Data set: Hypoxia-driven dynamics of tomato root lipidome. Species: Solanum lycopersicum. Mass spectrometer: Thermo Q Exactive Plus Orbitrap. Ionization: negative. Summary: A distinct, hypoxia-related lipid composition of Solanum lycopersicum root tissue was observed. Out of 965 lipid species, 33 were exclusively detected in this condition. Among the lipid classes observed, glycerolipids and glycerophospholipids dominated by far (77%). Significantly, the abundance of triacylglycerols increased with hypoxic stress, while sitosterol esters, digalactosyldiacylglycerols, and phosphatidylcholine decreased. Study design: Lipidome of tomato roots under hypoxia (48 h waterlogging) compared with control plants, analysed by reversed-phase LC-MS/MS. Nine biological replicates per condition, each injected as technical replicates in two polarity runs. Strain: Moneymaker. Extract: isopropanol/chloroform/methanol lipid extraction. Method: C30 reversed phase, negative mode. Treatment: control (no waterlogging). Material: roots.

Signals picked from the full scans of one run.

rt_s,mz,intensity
2408,134.8934,4.1e5
2408,144.8650,7.7e4
2409,115.9154,8.1e4
2409,144.9781,7.3e4
2411,146.9378,7.0e4
2412,115.8793,7.7e4
2413,145.0494,4.9e5
2413,134.8934,4.4e5
2413,187.0967,4.2e5
2413,173.0809,2.6e5
2413,131.0337,2.5e5
2413,117.0179,2.5e5
2413,159.0652,2.2e5
2413,128.0340,1.4e5
2413,137.0232,1.0e5
2413,144.9164,9.2e4
2413,112.9976,8.7e4
2413,115.9149,7.9e4
2415,118.9228,5.1e5
2415,148.9379,9.9e4
2415,117.9177,3.5e5
2415,144.9174,8.9e4
2415,144.9773,6.6e4
2416,130.9277,2.2e5
2419,134.8934,4.2e5
2419,144.9788,8.1e4
2419,115.9592,7.9e4
2422,115.9152,8.9e4
2422,117.9349,5.1e5
2423,131.9143,3.1e5
2425,113.9249,5.6e5
2425,117.9349,5.2e5
2425,100.9245,3.1e5
2425,101.9323,3.1e5
2426,144.9166,9.1e4
2426,144.9787,8.1e4
2427,113.0230,7.9e4
2429,101.9323,3.3e5
2429,100.9245,3.3e5
2429,131.9143,3.1e5
2429,144.9166,1.0e5
2429,144.8667,8.6e4
2429,115.8795,8.4e4
2429,118.9229,5.3e5
2429,130.9277,2.0e5
2429,147.9200,2.0e5
2429,115.9152,8.7e4
2432,100.9245,3.5e5
2432,115.9152,8.0e4
2432,144.9799,6.5e4
2434,118.9244,3.9e5
2434,130.9277,2.1e5
2435,117.9177,3.8e5
2435,144.9167,9.6e4
2435,115.9151,9.3e4
2437,100.9245,3.3e5
2440,144.9167,9.7e4
2442,115.9593,8.8e4
2442,144.9783,8.3e4
2443,118.9229,5.4e5
2443,100.9245,3.4e5
2443,115.9153,8.6e4
2444,144.9166,1.0e5
2444,193.9305,8.7e4
2447,131.9143,3.4e5
2447,115.8785,8.6e4
2447,144.8651,8.2e4
2451,144.9167,9.8e4
2451,115.9153,8.8e4
2451,117.9177,3.8e5
2451,100.9245,3.2e5
2453,117.0179,3.2e5
2453,128.9273,1.1e5
2454,113.0231,7.6e4
2455,144.9169,8.9e4
